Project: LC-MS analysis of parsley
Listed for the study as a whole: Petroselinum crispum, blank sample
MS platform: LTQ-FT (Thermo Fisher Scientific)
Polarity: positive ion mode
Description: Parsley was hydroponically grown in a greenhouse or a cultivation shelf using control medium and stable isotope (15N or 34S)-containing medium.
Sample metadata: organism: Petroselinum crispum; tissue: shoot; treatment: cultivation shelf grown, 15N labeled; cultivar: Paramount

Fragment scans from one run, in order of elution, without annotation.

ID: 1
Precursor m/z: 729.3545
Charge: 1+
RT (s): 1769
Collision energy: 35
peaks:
m=711.2511 h=11
m=683.0097 h=13
m=582.6999 h=8
m=567.0412 h=100
m=549.0275 h=12
m=445.1061 h=9
m=419.0444 h=60
m=417.3493 h=8
m=407.2003 h=7
m=364.9336 h=8
m=364.0684 h=10
m=359.9730 h=12
m=359.1061 h=30
m=287.1414 h=11
$$$$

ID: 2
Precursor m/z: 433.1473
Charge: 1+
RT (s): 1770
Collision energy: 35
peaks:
m=415.3495 h=65
m=414.6774 h=7
m=397.2339 h=9
m=343.1242 h=5
m=325.3167 h=15
m=301.1407 h=100
m=295.0907 h=16
m=285.1335 h=22
m=283.0869 h=14
m=271.1082 h=23
m=265.1226 h=8
m=247.2251 h=8
m=181.2110 h=5
m=138.9705 h=31
$$$$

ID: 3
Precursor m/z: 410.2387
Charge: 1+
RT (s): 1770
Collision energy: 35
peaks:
m=392.3505 h=8
m=391.7403 h=4
m=365.0670 h=5
m=329.1071 h=14
m=311.1536 h=62
m=293.1590 h=4
m=191.0232 h=10
m=184.9242 h=5
m=172.9645 h=16
m=166.9804 h=100
m=148.9739 h=10
m=139.0043 h=9
m=126.9840 h=4
m=120.9403 h=15
$$$$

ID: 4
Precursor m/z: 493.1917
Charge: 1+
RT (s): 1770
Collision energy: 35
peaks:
m=481.0392 h=21
m=475.3795 h=100
m=474.5435 h=48
m=432.9310 h=24
m=403.2386 h=24
m=377.3157 h=21
m=366.8889 h=22
m=361.2966 h=36
m=349.1472 h=22
m=347.2608 h=22
m=331.2507 h=97
m=309.2118 h=21
m=277.0475 h=25
m=265.1181 h=22
$$$$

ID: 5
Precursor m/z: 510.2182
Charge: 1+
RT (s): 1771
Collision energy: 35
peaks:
m=492.3375 h=83
m=464.3466 h=54
m=449.2469 h=84
m=433.2228 h=77
m=427.3776 h=50
m=420.2143 h=100
m=413.8528 h=92
m=393.1251 h=54
m=379.8785 h=87
m=364.1718 h=59
m=361.0211 h=59
m=333.3253 h=97
m=313.3597 h=69
m=215.7635 h=60
$$$$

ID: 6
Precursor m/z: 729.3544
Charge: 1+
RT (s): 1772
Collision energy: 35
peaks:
m=711.3535 h=16
m=710.5504 h=6
m=697.1236 h=10
m=693.2807 h=5
m=669.1776 h=8
m=630.2723 h=8
m=591.1569 h=4
m=567.1447 h=100
m=419.2089 h=70
m=383.1791 h=10
m=365.1258 h=26
m=359.1943 h=13
m=321.0823 h=8
m=319.0285 h=8
$$$$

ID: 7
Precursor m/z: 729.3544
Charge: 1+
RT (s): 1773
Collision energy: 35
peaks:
m=712.9661 h=6
m=712.1080 h=6
m=693.3383 h=6
m=683.6332 h=6
m=609.3087 h=12
m=587.1984 h=8
m=568.5789 h=16
m=567.9733 h=67
m=567.1826 h=100
m=420.1392 h=24
m=419.1202 h=92
m=401.2972 h=10
m=384.1309 h=6
m=365.1562 h=20
$$$$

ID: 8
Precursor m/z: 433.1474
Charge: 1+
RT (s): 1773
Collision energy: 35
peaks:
m=415.2919 h=97
m=414.4980 h=18
m=397.0575 h=7
m=325.3189 h=28
m=301.1622 h=100
m=295.1856 h=28
m=285.2525 h=21
m=283.1245 h=8
m=271.1803 h=20
m=265.0485 h=9
m=259.0096 h=8
m=247.1377 h=13
m=181.0814 h=15
m=139.0754 h=38
$$$$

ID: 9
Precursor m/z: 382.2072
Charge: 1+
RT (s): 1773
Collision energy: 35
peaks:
m=373.6555 h=24
m=365.2208 h=100
m=363.0448 h=10
m=347.7733 h=27
m=347.1616 h=51
m=344.6659 h=22
m=337.2926 h=16
m=329.9146 h=70
m=329.2161 h=19
m=318.3232 h=11
m=221.2502 h=9
m=174.9813 h=9
m=168.0610 h=83
m=167.0471 h=52
$$$$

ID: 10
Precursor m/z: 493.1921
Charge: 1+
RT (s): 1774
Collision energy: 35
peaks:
m=475.2064 h=41
m=462.5271 h=16
m=457.1250 h=21
m=447.8980 h=15
m=447.1279 h=33
m=429.4893 h=11
m=417.4682 h=11
m=403.2202 h=20
m=363.1458 h=11
m=350.8962 h=12
m=331.1847 h=100
m=317.2691 h=15
m=285.2489 h=12
m=178.8421 h=14
$$$$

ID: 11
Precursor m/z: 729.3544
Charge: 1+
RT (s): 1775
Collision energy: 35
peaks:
m=711.3392 h=5
m=710.0862 h=3
m=609.1750 h=10
m=591.1951 h=11
m=581.2398 h=8
m=567.1138 h=100
m=548.9460 h=4
m=531.1956 h=3
m=523.1717 h=5
m=419.0919 h=99
m=401.1372 h=9
m=383.1429 h=9
m=365.1214 h=32
m=359.1891 h=26
$$$$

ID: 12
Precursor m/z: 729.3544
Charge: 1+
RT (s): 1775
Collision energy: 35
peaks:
m=711.6995 h=11
m=621.0408 h=6
m=610.2634 h=6
m=591.2143 h=6
m=587.4135 h=8
m=568.2043 h=61
m=567.1800 h=100
m=420.2101 h=38
m=419.2402 h=79
m=401.1782 h=7
m=365.0698 h=24
m=359.2164 h=18
m=333.1853 h=6
m=320.9626 h=6
$$$$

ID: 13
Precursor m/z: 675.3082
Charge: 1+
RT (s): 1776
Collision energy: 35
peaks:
m=657.2050 h=14
m=627.4839 h=9
m=543.1347 h=10
m=527.0430 h=63
m=513.1441 h=100
m=499.2591 h=9
m=497.7499 h=9
m=475.4941 h=10
m=464.8679 h=10
m=435.4985 h=14
m=414.7010 h=8
m=365.0037 h=56
m=329.0130 h=8
m=311.1216 h=9
$$$$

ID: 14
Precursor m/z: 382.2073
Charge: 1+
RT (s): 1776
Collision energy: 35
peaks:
m=365.2166 h=100
m=348.0883 h=8
m=347.3160 h=28
m=337.2661 h=15
m=335.1468 h=7
m=330.3340 h=22
m=313.2602 h=8
m=312.2169 h=19
m=249.2059 h=8
m=236.0105 h=7
m=221.2301 h=13
m=172.9359 h=8
m=167.9651 h=75
m=167.0518 h=45
$$$$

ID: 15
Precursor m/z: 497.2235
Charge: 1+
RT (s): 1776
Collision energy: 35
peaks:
m=488.4666 h=37
m=484.8344 h=25
m=479.3994 h=100
m=443.0046 h=15
m=429.3730 h=23
m=421.3445 h=23
m=416.8817 h=39
m=392.7455 h=23
m=367.0693 h=16
m=349.2499 h=93
m=335.2068 h=67
m=313.1540 h=31
m=289.0009 h=21
m=277.1465 h=18
$$$$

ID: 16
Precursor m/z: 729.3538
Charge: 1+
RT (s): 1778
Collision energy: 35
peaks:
m=711.3687 h=4
m=697.1269 h=8
m=609.2653 h=8
m=591.2722 h=9
m=587.1445 h=5
m=568.2513 h=25
m=567.1272 h=100
m=523.0050 h=7
m=420.1994 h=27
m=419.1103 h=76
m=383.1322 h=5
m=366.0015 h=5
m=365.1473 h=30
m=320.9362 h=5
$$$$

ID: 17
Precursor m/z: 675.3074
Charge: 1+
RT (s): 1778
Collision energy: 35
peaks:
m=656.9040 h=37
m=549.3714 h=14
m=543.5315 h=20
m=527.2924 h=37
m=525.0215 h=14
m=512.9941 h=80
m=511.0070 h=26
m=417.8826 h=12
m=387.1886 h=19
m=378.0810 h=14
m=364.8979 h=100
m=359.6600 h=13
m=357.0219 h=11
m=321.0800 h=13
$$$$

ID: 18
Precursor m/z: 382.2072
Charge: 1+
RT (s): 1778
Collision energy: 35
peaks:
m=377.4522 h=8
m=366.0643 h=14
m=365.2476 h=100
m=346.9520 h=30
m=337.3871 h=14
m=329.7560 h=47
m=312.0899 h=18
m=311.0684 h=12
m=293.3196 h=15
m=292.2256 h=7
m=281.1090 h=9
m=221.0622 h=23
m=168.0602 h=43
m=166.9739 h=50
$$$$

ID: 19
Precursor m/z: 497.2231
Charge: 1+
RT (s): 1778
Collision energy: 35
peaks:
m=488.3069 h=63
m=479.3206 h=100
m=474.6537 h=18
m=469.5232 h=14
m=461.5168 h=24
m=458.7720 h=19
m=421.2430 h=22
m=409.2805 h=19
m=367.2537 h=33
m=364.6727 h=17
m=349.1470 h=84
m=321.2327 h=24
m=319.3596 h=21
m=166.9555 h=15
$$$$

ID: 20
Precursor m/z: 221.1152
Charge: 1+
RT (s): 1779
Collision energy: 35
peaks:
m=203.0375 h=100
m=185.0185 h=28
m=175.1205 h=6
m=116.9060 h=5
m=90.9462 h=42
m=72.8918 h=3
$$$$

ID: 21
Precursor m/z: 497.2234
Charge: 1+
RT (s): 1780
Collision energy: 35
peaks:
m=488.2949 h=41
m=479.2809 h=100
m=478.3498 h=10
m=461.3509 h=30
m=443.3861 h=8
m=435.5244 h=11
m=389.3897 h=7
m=367.3637 h=36
m=365.2146 h=10
m=349.1984 h=41
m=307.2013 h=14
m=263.0682 h=7
m=232.7853 h=9
m=179.1304 h=8
$$$$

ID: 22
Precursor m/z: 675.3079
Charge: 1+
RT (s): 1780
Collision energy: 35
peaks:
m=657.0964 h=24
m=651.6559 h=28
m=631.1106 h=10
m=629.1700 h=12
m=545.0858 h=11
m=513.0820 h=100
m=491.8073 h=10
m=378.1468 h=6
m=365.1575 h=30
m=351.0024 h=10
m=337.0585 h=10
$$$$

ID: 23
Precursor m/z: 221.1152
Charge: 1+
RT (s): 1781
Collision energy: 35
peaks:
m=203.0656 h=100
m=185.0759 h=27
m=175.1508 h=5
m=116.9144 h=5
m=90.8850 h=41
$$$$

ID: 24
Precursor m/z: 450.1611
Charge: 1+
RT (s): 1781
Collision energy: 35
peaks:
m=432.8476 h=9
m=432.2190 h=66
m=431.2567 h=40
m=420.8694 h=10
m=404.1588 h=52
m=400.4485 h=10
m=376.3461 h=9
m=374.3125 h=9
m=320.1848 h=40
m=319.2313 h=100
m=318.0356 h=20
m=314.9949 h=33
m=302.2427 h=31
m=301.1671 h=14
$$$$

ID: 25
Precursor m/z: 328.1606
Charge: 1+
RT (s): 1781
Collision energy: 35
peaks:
m=310.7503 h=100
m=309.7669 h=20
m=148.8894 h=30
m=132.9874 h=2
m=102.9843 h=4
$$$$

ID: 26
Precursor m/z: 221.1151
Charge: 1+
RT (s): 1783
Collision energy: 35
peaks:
m=203.0407 h=100
m=185.0443 h=27
m=175.0583 h=5
m=116.8957 h=4
m=90.8904 h=39
m=72.9250 h=3
$$$$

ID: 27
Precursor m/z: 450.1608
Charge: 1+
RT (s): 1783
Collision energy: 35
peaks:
m=432.4089 h=63
m=423.3098 h=31
m=404.1208 h=22
m=379.3097 h=16
m=374.0409 h=28
m=351.3166 h=15
m=349.1995 h=24
m=341.1848 h=18
m=335.1544 h=40
m=320.2267 h=100
m=319.2286 h=72
m=302.0769 h=34
m=300.9583 h=37
m=270.9949 h=76
$$$$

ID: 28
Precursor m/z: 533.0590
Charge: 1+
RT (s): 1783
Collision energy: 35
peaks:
m=486.9772 h=100
m=469.1307 h=2
m=457.0323 h=24
m=451.0632 h=5
m=401.0793 h=8
m=361.3969 h=3
m=355.1008 h=9
m=353.1127 h=2
m=348.9921 h=18
m=318.9750 h=2
$$$$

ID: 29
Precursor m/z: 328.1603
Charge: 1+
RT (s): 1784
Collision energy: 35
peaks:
m=310.8252 h=100
m=310.0285 h=16
m=309.2849 h=5
m=286.9184 h=2
m=283.2540 h=5
m=148.9410 h=35
m=132.9116 h=2
m=102.9622 h=6
$$$$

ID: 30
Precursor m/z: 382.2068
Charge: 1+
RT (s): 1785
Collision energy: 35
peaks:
m=373.3193 h=4
m=364.9121 h=16
m=364.2265 h=16
m=363.2294 h=13
m=347.1538 h=11
m=328.9873 h=58
m=328.1497 h=9
m=311.1887 h=26
m=292.9947 h=5
m=220.2339 h=5
m=219.1113 h=8
m=185.1478 h=7
m=166.9800 h=100
m=120.9303 h=4
$$$$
